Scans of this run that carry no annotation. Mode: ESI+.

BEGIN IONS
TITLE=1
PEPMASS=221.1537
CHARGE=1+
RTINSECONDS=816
203.130 999
81.104 202
165.129 137
99.125 91
163.093 85
151.082 84
204.170 72
137.063 70
161.035 66
133.011 53
185.138 52
END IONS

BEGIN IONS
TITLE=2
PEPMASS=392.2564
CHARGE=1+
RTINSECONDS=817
308.196 999
374.243 437
307.184 286
290.183 91
306.181 80
207.113 63
END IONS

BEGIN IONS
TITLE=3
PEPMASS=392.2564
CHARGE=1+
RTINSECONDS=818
374.267 999
308.186 354
290.165 92
307.201 85
309.210 48
END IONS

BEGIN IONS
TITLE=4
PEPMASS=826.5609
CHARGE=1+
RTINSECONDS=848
627.616 999
725.556 360
221.929 137
728.688 54
605.668 43
END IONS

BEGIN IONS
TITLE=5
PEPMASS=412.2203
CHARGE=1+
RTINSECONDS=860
355.150 999
356.158 774
412.220 729
313.152 197
257.090 45
369.215 45
END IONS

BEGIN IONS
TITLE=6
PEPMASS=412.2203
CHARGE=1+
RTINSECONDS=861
356.118 999
355.149 344
369.222 159
357.216 115
394.188 66
313.210 65
395.276 54
END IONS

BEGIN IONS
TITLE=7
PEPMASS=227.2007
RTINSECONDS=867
209.107 999
191.146 303
181.151 240
169.050 123
210.154 70
167.108 55
135.049 53
192.217 47
143.132 46
125.115 42
END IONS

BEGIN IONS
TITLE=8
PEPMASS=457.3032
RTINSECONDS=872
439.449 999
399.315 914
440.385 225
397.139 181
372.224 177
413.186 143
373.119 128
413.971 111
263.296 111
358.340 109
411.213 108
287.287 101
421.789 100
323.269 92
371.242 84
209.117 81
449.440 80
237.140 77
379.326 77
400.125 73
448.422 68
193.175 64
271.263 63
401.361 57
137.091 57
143.056 55
177.104 54
341.416 53
END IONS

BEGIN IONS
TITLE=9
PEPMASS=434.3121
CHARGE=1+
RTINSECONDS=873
416.325 999
322.972 849
417.304 839
425.501 444
324.823 387
376.445 333
320.746 310
374.415 260
357.260 198
210.910 165
348.997 157
379.212 155
353.167 149
293.138 141
426.311 131
141.088 124
337.372 122
346.100 118
128.920 117
329.221 116
335.089 110
377.345 102
396.831 99
332.093 98
322.023 97
390.969 97
351.257 92
123.046 91
END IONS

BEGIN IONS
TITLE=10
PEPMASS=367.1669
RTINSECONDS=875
367.165 999
128.953 111
330.085 56
250.129 49
323.935 46
198.067 45
320.160 44
138.931 37
END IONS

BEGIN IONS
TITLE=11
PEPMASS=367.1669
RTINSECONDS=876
349.260 999
309.069 833
331.344 159
307.231 148
340.112 146
350.423 125
311.093 113
325.063 91
250.988 84
321.299 65
365.371 64
310.091 62
237.103 58
323.169 56
323.904 51
294.181 45
277.028 44
262.190 40
282.823 40
295.023 40
END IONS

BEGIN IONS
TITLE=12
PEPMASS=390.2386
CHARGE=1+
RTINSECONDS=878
306.178 999
390.238 423
307.114 185
362.323 52
223.040 43
END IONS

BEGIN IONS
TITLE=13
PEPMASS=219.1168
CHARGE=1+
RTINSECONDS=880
90.986 999
141.041 220
163.134 175
178.153 150
149.174 146
202.032 109
191.149 94
159.074 90
201.106 69
161.144 62
175.203 54
94.995 42
END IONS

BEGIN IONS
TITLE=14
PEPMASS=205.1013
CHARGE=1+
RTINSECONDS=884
163.053 999
149.171 538
200.117 375
203.120 364
187.229 323
188.043 312
201.166 305
135.056 276
202.109 256
177.164 230
163.981 158
105.112 156
136.147 142
169.103 115
123.034 104
81.094 81
57.016 75
188.938 74
END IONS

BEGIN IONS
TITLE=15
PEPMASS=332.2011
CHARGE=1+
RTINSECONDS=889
314.262 999
315.247 945
255.015 486
247.033 475
193.036 397
128.927 347
259.269 246
159.125 238
272.164 233
238.142 228
270.285 212
248.010 210
276.102 204
287.204 197
189.132 192
195.099 186
288.186 175
297.195 168
273.983 162
83.021 146
229.119 122
242.103 120
149.091 116
286.124 105
227.119 104
275.017 104
312.926 100
228.187 94
END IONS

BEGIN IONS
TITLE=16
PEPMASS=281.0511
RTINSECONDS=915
281.051 999
95.085 16
123.116 15
245.226 14
109.101 14
263.236 14
265.020 11
121.101 8
149.131 8
266.993 6
139.061 6
242.069 6
263.194 5
END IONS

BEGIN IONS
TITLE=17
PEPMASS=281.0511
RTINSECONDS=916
263.300 999
245.255 234
223.255 180
264.161 106
235.172 88
169.119 84
123.047 73
221.187 62
109.041 55
161.058 54
239.216 49
225.164 45
253.234 44
237.130 44
151.073 42
209.136 41
207.110 40
END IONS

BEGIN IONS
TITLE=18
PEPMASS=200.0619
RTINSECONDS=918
200.062 999
111.866 10
END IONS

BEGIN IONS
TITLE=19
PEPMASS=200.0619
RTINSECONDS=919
183.120 999
182.165 710
164.170 667
125.094 296
85.090 245
147.045 218
139.109 196
158.180 169
139.911 130
164.996 127
112.093 121
142.061 101
99.123 98
172.163 87
111.086 74
121.114 70
82.985 66
166.137 65
153.166 42
END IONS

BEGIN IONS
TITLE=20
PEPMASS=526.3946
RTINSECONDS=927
509.435 999
385.305 587
227.152 125
508.407 83
END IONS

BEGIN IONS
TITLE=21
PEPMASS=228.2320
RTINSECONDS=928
210.118 999
211.122 609
193.150 319
175.173 205
182.188 146
212.001 124
128.134 118
186.148 117
140.097 105
168.990 102
171.084 99
168.106 98
172.160 97
170.111 86
142.092 64
130.058 59
138.106 51
88.107 47
82.966 46
END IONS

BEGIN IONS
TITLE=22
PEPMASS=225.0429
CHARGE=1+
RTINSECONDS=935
166.957 999
209.030 174
105.033 137
184.890 72
108.904 49
123.117 48
184.968 48
END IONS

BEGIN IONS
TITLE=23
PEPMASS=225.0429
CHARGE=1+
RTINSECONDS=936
207.148 999
209.052 323
183.156 123
179.122 93
167.048 82
169.068 79
137.030 74
111.033 57
99.060 54
141.061 52
197.193 48
210.132 42
END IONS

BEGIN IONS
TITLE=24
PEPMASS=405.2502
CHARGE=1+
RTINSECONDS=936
303.181 999
291.194 797
375.251 681
321.192 128
135.067 99
219.124 58
220.108 47
237.135 46
END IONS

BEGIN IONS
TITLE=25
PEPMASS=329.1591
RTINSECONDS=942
273.051 999
252.987 774
311.095 337
213.030 337
269.266 333
250.978 258
186.997 240
217.028 170
174.987 83
181.125 82
183.123 79
283.111 66
209.108 64
259.221 62
284.344 56
255.144 55
285.173 51
177.063 51
254.027 50
287.299 45
137.064 44
END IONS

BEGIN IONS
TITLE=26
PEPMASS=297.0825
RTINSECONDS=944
219.092 999
279.235 604
281.047 312
181.157 136
205.072 132
261.244 84
141.058 76
193.135 69
END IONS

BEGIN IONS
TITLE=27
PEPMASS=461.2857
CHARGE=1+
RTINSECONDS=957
443.263 999
401.293 416
377.175 290
444.377 283
375.948 220
425.190 176
141.082 145
405.323 111
291.218 110
341.364 100
329.136 95
418.200 92
445.207 88
406.237 86
308.257 85
385.322 85
416.393 72
99.109 71
302.854 68
299.206 62
223.956 60
392.262 58
388.071 54
396.074 52
339.185 50
432.199 50
277.229 49
360.149 49
END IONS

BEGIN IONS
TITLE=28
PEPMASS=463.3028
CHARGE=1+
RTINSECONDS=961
463.304 999
303.180 219
128.954 166
402.302 100
421.318 95
384.949 91
386.701 82
304.945 81
END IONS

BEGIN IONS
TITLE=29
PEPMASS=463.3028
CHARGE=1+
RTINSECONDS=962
445.401 999
446.280 724
405.390 680
454.783 505
404.749 250
455.411 245
270.215 158
378.951 122
179.033 93
421.010 93
427.445 89
330.995 80
418.459 76
293.158 76
392.040 75
350.269 74
277.183 74
401.347 70
403.411 68
381.813 62
383.333 60
376.466 57
199.152 54
420.005 51
337.370 48
164.940 42
301.229 41
432.413 41
END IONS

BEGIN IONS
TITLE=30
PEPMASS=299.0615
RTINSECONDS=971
281.221 999
283.062 964
199.117 286
253.319 216
221.262 207
169.119 144
267.190 114
211.220 108
183.140 107
257.253 94
239.297 89
254.824 78
185.127 78
177.158 58
241.121 56
233.269 50
127.152 48
195.096 47
201.084 46
197.249 45
95.078 44
297.189 43
209.171 42
175.201 42
135.123 41
129.079 40
END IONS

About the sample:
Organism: Homo sapiens
MS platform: LTQ Orbitrap Velos
This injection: treatment: MERS-CoV delta35 mutant infection; method: lipidomics, positive mode; material: Calu-3 2B4 cells; time: 0 hours
Project: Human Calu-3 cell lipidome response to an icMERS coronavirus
